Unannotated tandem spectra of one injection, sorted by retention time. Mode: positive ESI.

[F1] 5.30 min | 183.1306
97.967|999
100.932|240
115.054|481
116.050|262
117.056|267
126.968|246
138.080|246
139.085|326
140.049|267
144.044|972
145.051|320
146.061|214
154.078|214
160.077|742

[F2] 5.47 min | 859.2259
97.027|22
126.054|22
136.061|745
137.063|43
232.083|23
348.070|999
349.073|106
410.026|39
540.035|75
647.224|24
859.228|50

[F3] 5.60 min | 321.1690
110.070|82
116.070|382
120.079|232
130.066|122
132.080|999
133.083|120
178.087|458
220.112|819
221.114|109
229.086|71
277.133|327
278.135|105
282.191|75
305.128|242

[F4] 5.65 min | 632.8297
116.070|54
147.076|92
217.134|60
229.154|197
230.114|78
244.129|999
245.131|144
326.208|108
337.223|78
360.192|264
361.197|72
365.219|126
609.340|164
610.342|53

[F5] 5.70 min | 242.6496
98.057|54
103.053|132
104.054|30
105.069|999
106.072|142
120.080|108
122.095|40
128.062|26
131.049|30
153.066|54
154.073|65
156.095|24
170.092|42
197.165|35

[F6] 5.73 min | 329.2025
120.080|726
166.086|230
169.134|161
171.149|671
172.152|73
184.139|363
197.128|224
199.144|999
200.147|120
263.139|412
280.202|94
296.196|153
298.212|336
324.191|93

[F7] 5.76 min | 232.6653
105.032|371
115.085|272
120.080|217
121.062|294
125.069|187
146.059|287
167.061|298
175.089|224
181.098|533
193.097|294
214.058|723
229.080|999
230.082|349
231.078|187

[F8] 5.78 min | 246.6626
98.059|239
103.052|82
105.068|999
106.072|89
120.079|371
121.083|85
122.096|184
154.072|237
155.069|56
156.077|59
181.128|85
182.097|65
217.134|83
245.129|148

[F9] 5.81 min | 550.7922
133.060|32
136.075|73
213.087|58
217.133|48
230.113|999
231.117|112
235.144|136
245.128|57
263.139|88
326.207|41
337.223|111
360.191|37
365.218|120
419.726|68

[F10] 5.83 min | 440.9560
116.069|89
120.080|96
129.101|56
132.101|41
166.072|37
183.149|51
211.144|78
229.154|157
233.167|37
326.208|161
387.927|60
397.259|53
439.290|181
440.956|999

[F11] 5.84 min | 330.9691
120.080|999
121.083|93
129.101|168
166.086|337
169.134|107
171.149|320
184.138|386
197.128|166
199.144|640
263.139|294
291.196|91
296.197|156
298.213|285
324.192|121

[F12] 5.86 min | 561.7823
116.069|38
136.075|41
199.144|34
229.155|143
230.114|26
235.145|45
244.131|25
263.139|200
264.141|59
360.192|999
361.194|234
362.199|41
430.715|41
558.329|50

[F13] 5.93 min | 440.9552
116.069|270
120.079|71
134.027|999
135.028|61
136.041|66
165.999|221
226.155|89
229.155|231
254.129|73
255.138|160
271.135|61
285.095|101
287.110|103
440.957|706

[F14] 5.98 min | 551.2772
116.070|221
130.064|86
183.148|88
197.128|81
229.154|612
230.113|126
231.098|286
235.143|66
312.191|82
322.174|84
324.228|99
326.208|999
327.209|199
337.225|79

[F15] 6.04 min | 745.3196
116.070|222
130.064|999
229.155|678
230.114|198
244.129|146
269.125|136
326.209|282
360.192|156
373.166|622
374.166|150
740.445|153
741.392|243
741.444|330
742.389|162

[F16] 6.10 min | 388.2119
105.032|999
106.036|77
118.085|339
123.043|295
124.047|24
137.023|62
165.091|52
179.070|95
183.081|36
211.075|37
229.086|820
230.089|102
271.133|397
272.135|61

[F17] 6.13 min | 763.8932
116.070|78
147.075|82
217.133|73
229.154|120
230.114|67
244.129|999
244.163|99
245.130|226
263.138|60
326.208|146
360.191|301
365.216|63
656.324|62
761.349|95

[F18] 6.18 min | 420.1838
102.054|126
104.052|727
105.032|999
123.043|384
133.031|711
137.022|93
149.023|221
150.058|945
179.071|150
229.086|908
230.089|135
269.141|107
271.133|467
402.174|99

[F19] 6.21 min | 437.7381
116.070|999
117.073|71
120.079|121
131.048|129
134.070|124
229.087|42
229.155|78
230.113|91
247.155|112
261.133|42
275.149|73
293.117|43
408.190|166
409.194|48

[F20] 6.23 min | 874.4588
116.070|569
134.070|410
211.143|692
229.155|886
244.129|802
326.208|999
360.192|420
408.188|689
409.187|372
441.297|624
455.312|485
521.271|495
549.267|831
874.462|873

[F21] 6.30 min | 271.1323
103.053|87
105.032|999
105.069|176
108.060|89
118.062|84
120.082|102
123.044|176
131.049|157
137.023|86
147.038|102
179.070|86
187.006|84
209.097|95
229.089|89

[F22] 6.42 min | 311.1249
103.052|580
105.033|999
120.078|302
123.044|541
130.063|366
143.058|307
144.044|302
174.078|283
195.090|390
207.102|288
229.088|336
267.148|288
309.081|565
309.158|341

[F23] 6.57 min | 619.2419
116.069|380
184.075|108
229.154|511
232.065|104
263.141|72
268.202|270
269.206|91
296.195|103
326.207|999
327.210|245
329.119|75
357.111|437
358.112|68
553.394|82

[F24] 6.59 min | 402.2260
105.032|999
106.036|58
123.043|321
132.101|473
133.104|31
137.022|86
165.091|67
179.070|97
183.081|36
211.075|50
229.086|934
230.089|131
271.132|544
272.136|87

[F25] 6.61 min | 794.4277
183.149|69
211.144|71
217.118|257
271.133|42
314.171|999
315.174|143
322.180|78
340.190|223
341.193|63
463.258|37
481.270|52
524.309|91
776.419|61
794.430|119

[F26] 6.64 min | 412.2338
105.032|310
116.070|166
123.043|125
147.076|197
174.055|107
183.150|139
211.144|308
227.102|204
229.086|656
229.154|105
230.089|134
244.129|999
271.132|617
310.212|120

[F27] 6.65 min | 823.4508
147.076|88
183.148|65
211.144|151
229.156|53
244.129|999
245.132|99
271.132|51
310.213|64
326.206|48
356.221|51
553.335|335
554.336|89
821.416|51
823.456|125

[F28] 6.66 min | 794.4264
183.149|78
211.144|82
217.118|269
229.087|38
271.133|44
314.171|999
315.174|143
322.181|66
340.191|133
345.184|117
524.307|134
525.311|42
754.460|74
794.430|71

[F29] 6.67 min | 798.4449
183.149|101
211.144|112
217.119|271
229.155|106
265.165|81
314.171|999
315.174|209
340.191|108
345.185|190
524.307|139
754.459|136
755.461|66
794.430|77
798.447|506

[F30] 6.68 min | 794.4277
183.149|81
211.144|74
217.118|220
229.155|50
271.132|41
314.171|999
315.174|172
340.191|107
345.184|94
481.276|41
524.308|166
525.310|49
754.458|78
794.429|68

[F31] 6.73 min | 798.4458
183.149|130
211.144|83
217.118|266
229.086|82
229.155|134
265.166|102
314.171|999
315.175|225
340.191|149
481.292|90
524.308|130
754.458|324
755.462|112
798.447|874

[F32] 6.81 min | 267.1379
97.027|195
97.968|79
105.032|999
115.054|109
117.067|211
120.045|91
123.043|149
128.062|106
129.071|109
141.068|117
143.085|140
179.072|189
183.083|159
207.083|113

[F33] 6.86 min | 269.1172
97.027|98
105.033|230
105.067|35
106.036|43
111.984|244
116.049|179
123.043|60
129.995|62
144.044|999
145.047|57
157.065|47
165.068|40
167.061|46
184.205|103

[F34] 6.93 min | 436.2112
105.032|760
120.080|999
121.083|85
123.043|251
137.022|59
165.091|61
166.086|647
167.090|61
168.101|59
179.070|85
229.086|880
230.089|121
271.133|537
272.136|84

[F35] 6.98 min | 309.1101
103.053|264
105.031|227
115.052|270
120.079|222
122.023|217
146.061|354
167.059|650
170.060|233
185.074|386
195.055|248
199.072|238
227.071|439
270.148|999
271.150|354

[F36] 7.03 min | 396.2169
105.032|83
128.069|77
140.070|999
141.075|159
217.117|87
224.084|83
225.091|483
229.088|93
229.155|109
261.092|96
267.138|182
288.099|74
303.137|89
330.151|95

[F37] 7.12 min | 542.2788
116.070|999
136.075|422
155.080|171
183.150|249
213.087|110
229.155|284
284.161|109
312.156|93
337.223|131
365.217|146
437.214|171
485.736|109
486.238|108
528.283|132

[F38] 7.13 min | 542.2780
116.070|999
136.075|413
155.080|141
183.149|252
229.154|218
284.161|144
312.155|94
337.223|128
365.218|117
437.713|102
475.219|98
485.737|200
528.280|172
528.785|105

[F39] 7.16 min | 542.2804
116.070|999
136.076|355
183.149|222
213.086|125
229.154|258
245.129|94
262.120|98
284.162|129
337.226|101
365.217|120
437.212|151
485.743|102
528.281|134
539.259|150

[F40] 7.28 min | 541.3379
116.070|453
120.055|69
138.127|999
139.131|126
188.143|205
229.155|411
233.140|130
261.133|90
269.131|99
285.196|598
286.199|107
313.190|179
444.288|149
541.337|599

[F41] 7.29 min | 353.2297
120.080|133
125.056|126
128.104|126
131.001|341
137.110|120
175.120|123
179.026|123
190.089|120
211.069|145
227.069|133
228.938|139
284.086|120
350.195|114
353.230|999

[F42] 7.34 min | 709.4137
116.070|175
183.150|443
211.144|999
212.148|132
229.085|203
229.155|475
271.132|216
324.228|295
326.208|733
338.212|271
356.221|249
439.292|656
440.295|167
709.416|402

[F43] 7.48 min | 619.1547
105.030|43
165.100|36
166.087|35
211.145|48
213.124|154
229.088|33
230.111|32
239.211|36
312.193|42
321.073|999
322.076|221
323.125|38
339.084|69
368.095|32

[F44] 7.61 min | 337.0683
106.001|131
120.080|144
144.045|999
144.064|134
151.004|140
174.058|228
181.075|162
212.057|128
220.087|187
243.049|153
282.068|119
307.052|172
308.059|147
335.050|119

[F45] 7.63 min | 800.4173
120.080|57
127.086|102
155.081|176
229.155|999
230.158|107
302.151|68
376.224|45
399.202|35
407.196|36
530.298|146
531.300|53
554.265|44
782.408|33
800.420|122

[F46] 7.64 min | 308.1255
105.069|179
109.035|203
130.998|182
136.067|167
144.013|152
165.103|423
166.110|188
167.117|182
193.097|468
237.086|146
264.172|999
270.149|161
293.128|176
308.129|140

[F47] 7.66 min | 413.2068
105.032|270
107.048|111
128.070|999
130.086|332
196.098|150
205.097|107
227.069|109
239.106|196
254.078|134
267.106|113
283.122|240
284.126|289
286.144|385
324.164|127

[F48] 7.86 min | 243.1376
97.027|409
103.054|112
105.069|824
106.070|113
111.043|158
113.058|195
115.053|564
117.069|999
120.080|119
128.060|118
129.068|145
155.084|115
240.102|619
243.139|251

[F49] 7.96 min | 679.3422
217.118|72
241.133|150
249.124|316
269.129|999
270.133|156
310.191|365
314.172|399
315.175|72
338.186|738
339.190|130
366.182|440
367.184|93
463.234|255
464.238|65

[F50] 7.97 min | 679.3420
217.117|135
241.133|201
249.124|371
269.128|999
270.131|145
310.191|325
311.196|84
314.171|478
338.186|781
339.189|155
366.181|552
367.184|107
463.233|284
464.237|94

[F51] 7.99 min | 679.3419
217.118|129
241.133|141
249.123|318
269.128|999
270.132|165
310.191|293
314.171|462
315.175|79
338.186|735
339.190|183
366.181|496
367.184|99
463.234|344
464.236|87

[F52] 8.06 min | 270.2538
95.084|101
97.967|299
105.032|999
105.068|148
110.059|91
123.042|306
132.003|116
133.970|118
137.022|145
154.082|104
179.070|111
183.078|104
223.028|138
254.247|143

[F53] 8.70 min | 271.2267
95.085|224
105.032|999
105.068|959
107.085|350
108.985|207
117.068|224
126.027|212
128.027|230
134.028|201
137.026|212
148.026|201
165.091|207
174.030|212
229.044|276

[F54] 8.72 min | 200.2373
98.058|999
100.076|216
106.990|196
115.055|158
116.975|293
117.931|136
124.112|736
125.114|280
128.065|138
132.080|147
152.107|144
154.073|421
169.132|141
197.128|235

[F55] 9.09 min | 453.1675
118.061|253
119.085|229
144.043|179
192.961|106
197.129|113
199.080|144
220.087|116
230.059|141
244.998|109
260.048|106
324.089|109
349.004|109
434.202|141
453.169|999

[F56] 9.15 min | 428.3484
101.108|70
107.085|116
119.085|201
129.102|918
130.085|775
135.081|76
147.112|999
186.123|126
187.108|80
204.134|357
205.139|59
225.221|60
282.244|80
428.348|880

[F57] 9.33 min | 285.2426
95.085|251
105.034|302
105.069|501
117.070|380
131.048|273
136.930|372
180.079|273
184.053|240
191.084|516
192.092|712
193.097|999
204.091|428
220.087|770
221.092|862

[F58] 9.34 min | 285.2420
95.084|234
105.068|488
107.084|234
131.000|325
136.930|611
154.942|242
191.086|848
192.092|943
193.096|757
203.081|365
204.090|278
220.088|884
221.093|999
270.052|424

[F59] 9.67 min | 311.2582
95.084|473
97.969|346
182.088|380
192.107|293
225.142|340
232.128|353
251.132|360
260.137|533
267.147|373
289.179|893
297.680|999
298.178|433
306.685|819
308.240|386

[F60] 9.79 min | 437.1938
95.085|82
97.101|23
109.101|25
123.117|24
243.232|41
268.264|57
299.258|999
300.261|164
303.120|35
437.193|330

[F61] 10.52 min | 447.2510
113.035|178
121.101|188
179.101|173
195.967|183
198.036|178
199.144|178
214.989|183
305.199|163
308.159|297
311.257|223
339.174|168
344.078|188
445.313|999
447.247|168

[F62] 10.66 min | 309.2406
105.069|137
107.048|315
121.029|194
123.045|218
135.043|724
141.072|137
149.010|168
149.058|218
185.898|161
212.082|168
213.091|999
225.087|432
264.120|137
309.243|248

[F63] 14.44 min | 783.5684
301.141|36
393.297|999
394.300|192
395.303|26
413.266|534
414.269|123

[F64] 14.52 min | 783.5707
301.141|26
393.297|999
394.300|176
395.304|26
413.266|524
414.270|129
415.272|22

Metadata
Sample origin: Photorhabdus or Xenorhabdus
MS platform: impact
Preparation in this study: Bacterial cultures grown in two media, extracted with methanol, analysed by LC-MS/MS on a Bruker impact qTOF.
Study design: A screen of 114 Photorhabdus and Xenorhabdus strains from Thailand, each extracted with methanol after growth in two different media. The aim is to profile the secondary metabolites of the strains.
Material: bacterial culture extract
Method: Bruker impact qTOF LC-MS/MS
Extract: methanol
Title: PhotoXeno Thai screen
Accession: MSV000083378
